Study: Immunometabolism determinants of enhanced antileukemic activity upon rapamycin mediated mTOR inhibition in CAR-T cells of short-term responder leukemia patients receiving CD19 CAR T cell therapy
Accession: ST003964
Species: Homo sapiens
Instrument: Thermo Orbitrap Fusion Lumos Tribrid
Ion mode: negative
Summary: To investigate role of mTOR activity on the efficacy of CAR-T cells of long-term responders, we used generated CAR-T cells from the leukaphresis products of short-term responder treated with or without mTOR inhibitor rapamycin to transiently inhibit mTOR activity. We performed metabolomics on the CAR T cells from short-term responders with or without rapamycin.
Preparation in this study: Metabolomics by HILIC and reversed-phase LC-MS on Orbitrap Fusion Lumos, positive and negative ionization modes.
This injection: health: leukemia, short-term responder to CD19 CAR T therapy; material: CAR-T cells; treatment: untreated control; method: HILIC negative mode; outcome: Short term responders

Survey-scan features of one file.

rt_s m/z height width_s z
739 299.030 4.9e4 28 -
739 173.082 4.5e4 48 -
740 119.017 4.7e5 4 -
740 293.176 3.1e5 91 -
740 178.973 2.5e5 27 -
740 345.011 1.6e5 5 1
740 299.006 1.3e5 30 -
740 265.098 9.2e4 4 -
740 260.975 8.3e4 29 -
740 221.071 7.9e4 4 -
740 427.014 7.4e4 5 -
740 405.032 4.7e4 5 -
740 253.050 9.9e4 5 -
740 134.047 5.5e4 15 -
740 338.899 5.3e4 26 -
741 166.984 1.1e5 27 -
741 165.041 7.2e4 31 -
741 206.073 7.1e4 3 -
741 227.005 4.5e4 25 -
741 175.061 6.4e4 30 -
741 273.891 4.2e4 11 -
742 250.031 4.2e5 5 1
742 133.014 2.8e5 3 -
742 114.028 2.0e5 2 -
742 320.011 1.2e5 2 -
742 263.950 7.2e4 2 -
742 309.969 6.5e4 2 -
742 332.034 6.4e4 2 -
742 341.993 5.2e4 4 -
743 228.049 4.0e5 6 1
743 94.981 3.7e5 10 -
743 171.066 3.5e5 8 1
743 244.014 2.3e5 5 -
743 146.038 2.1e5 4 -
743 340.042 8.8e4 4 -
743 127.077 8.4e4 6 -
743 326.017 7.9e4 4 -
743 261.987 7.7e4 6 -
743 146.033 7.3e4 4 -
743 492.064 7.2e4 4 -
743 173.046 5.9e4 19 -
743 231.024 5.6e4 4 -
743 288.120 4.1e4 4 -
743 103.004 1.4e5 16 -
743 515.091 1.4e5 4 -
743 537.073 6.9e4 3 -
743 79.957 5.9e4 12 -
743 540.036 4.4e4 3 -
744 331.046 3.3e5 3 1
744 353.028 3.2e5 3 1
744 349.019 2.0e5 4 1
744 371.001 1.8e5 4 1
744 528.080 1.1e5 3 1
744 522.064 7.7e4 3 -
744 506.098 7.2e4 3 -
744 293.099 5.7e4 3 -
744 375.019 5.5e4 3 -
744 315.005 4.0e5 4 1
744 148.050 3.6e5 4 1
744 147.043 1.5e5 4 -
744 88.988 1.2e5 4 -
744 347.019 6.5e4 4 -
744 254.984 6.2e4 4 -
744 369.001 6.0e4 3 -
744 145.014 5.1e4 7 -
744 183.971 4.8e4 3 -
744 484.116 4.3e4 2 -
744 331.055 4.2e4 3 -
744 245.971 4.2e4 4 -
745 457.022 1.6e5 4 -
745 435.040 1.2e5 4 -
745 85.030 9.2e4 49 -
745 479.004 6.5e4 4 -
745 451.005 6.2e4 4 -
745 429.023 5.9e4 4 -
745 472.988 5.0e4 4 -
745 189.041 4.8e4 15 -
745 328.059 4.5e4 3 -
745 347.040 2.5e5 7 1
745 129.019 1.5e5 20 -
745 407.946 1.2e5 3 -
745 281.970 9.0e4 5 -
745 175.025 4.7e4 16 -
746 113.021 3.6e5 10 -
746 385.964 3.1e5 3 -
746 306.077 2.5e5 6 1
746 363.982 1.6e5 3 -
746 146.056 1.2e5 5 -
746 259.022 1.1e5 7 -
746 505.923 8.7e4 2 -
746 299.943 6.6e4 3 -
746 379.947 6.1e4 2 -
746 419.902 5.2e4 2 -
746 202.946 4.9e4 3 -
746 401.929 4.7e4 3 -
746 114.028 4.7e5 2 -
746 456.847 1.3e5 26 -
746 267.969 7.5e4 2 -
746 348.971 7.0e4 7 -
746 191.010 6.6e4 6 -
746 74.025 4.6e4 9 -
747 396.854 4.8e4 5 -
748 421.006 1.3e5 7 -
748 146.010 5.9e4 6 -
748 241.012 3.1e5 4 1
748 211.001 5.9e4 9 -
749 326.989 3.4e5 7 1
749 96.966 1.6e5 4 -
749 444.033 1.5e5 10 1
749 268.983 1.5e5 8 -
749 338.989 1.2e5 4 -
749 116.983 4.3e4 27 -
750 112.015 1.1e5 54 -
750 266.968 1.0e5 6 -
750 212.910 7.4e4 62 -
750 256.918 5.4e4 17 -
750 138.980 5.0e4 15 -
750 158.925 2.6e5 12 -
750 133.014 2.4e5 6 -
750 210.963 1.5e5 12 -
750 394.847 1.4e5 12 -
750 352.891 8.1e4 9 -
750 197.895 7.3e4 11 -
750 376.927 5.1e4 8 -
750 448.816 4.4e4 7 -
750 424.966 4.3e4 5 -
751 278.950 4.7e5 12 1
751 390.901 4.1e5 8 -
751 94.981 2.2e5 6 -
751 85.004 2.0e5 2 -
751 510.860 1.8e5 11 -
751 129.056 1.8e5 93 -
751 173.009 1.5e5 27 -
751 488.878 7.6e4 6 -
751 432.857 5.9e4 8 -
751 90.028 5.6e4 207 -
751 203.031 5.1e4 4 -
751 132.038 5.1e4 49 -
751 316.910 4.6e4 13 -
751 200.986 4.1e4 21 -
752 434.865 3.0e5 20 -
752 512.823 2.7e5 8 -
752 532.842 2.0e5 14 -
752 296.895 1.3e5 13 -
752 436.828 1.2e5 11 -
752 446.821 1.1e5 11 -
752 256.910 1.0e5 15 -
752 526.825 9.7e4 13 -
752 296.870 9.6e4 13 -
752 348.843 9.3e4 16 -
752 534.805 8.4e4 11 -
752 80.963 8.4e4 16 -
752 312.860 7.0e4 22 -
752 610.801 6.8e4 6 -
752 316.869 6.7e4 6 -
752 274.872 6.4e4 12 -
752 232.902 6.1e4 23 -
752 608.837 5.1e4 10 -
752 444.820 4.9e4 16 -
752 88.988 2.6e5 10 -
752 316.968 1.3e5 11 -
752 312.943 9.5e4 11 -
752 89.021 7.1e4 54 -
752 159.965 6.7e4 14 -
752 88.048 5.4e4 51 -
753 186.965 6.6e4 20 -
753 314.880 3.7e5 18 -
753 132.868 2.1e5 43 -
753 291.084 1.6e5 5 -
753 131.035 8.0e4 9 -
753 279.015 5.9e4 5 -
753 338.917 5.9e4 15 -
753 112.012 5.2e4 39 -
753 218.933 4.1e4 15 -
754 271.046 5.8e4 4 -
754 300.049 5.8e4 8 -
754 176.028 4.5e4 30 -
754 191.033 4.1e4 52 -
755 114.028 4.9e5 9 1
755 197.049 3.7e5 54 1
755 115.040 2.3e5 4 -
755 428.848 1.7e5 16 -
755 195.036 1.4e5 31 -
755 191.011 9.5e4 32 -
755 630.819 8.8e4 13 -
755 356.862 8.6e4 19 -
755 226.987 7.8e4 4 -
755 454.839 5.6e4 14 -
755 468.802 4.8e4 16 -
755 151.055 4.1e4 47 -
755 330.871 1.4e5 25 -
755 230.007 1.0e5 9 -
755 318.077 7.6e4 4 -
755 304.061 6.4e4 7 -
756 96.973 2.1e5 8 -
756 88.040 1.2e5 12 -
756 243.864 6.8e4 23 -
756 251.989 4.4e4 8 -
756 548.808 4.4e4 19 -
756 96.976 1.1e5 7 -
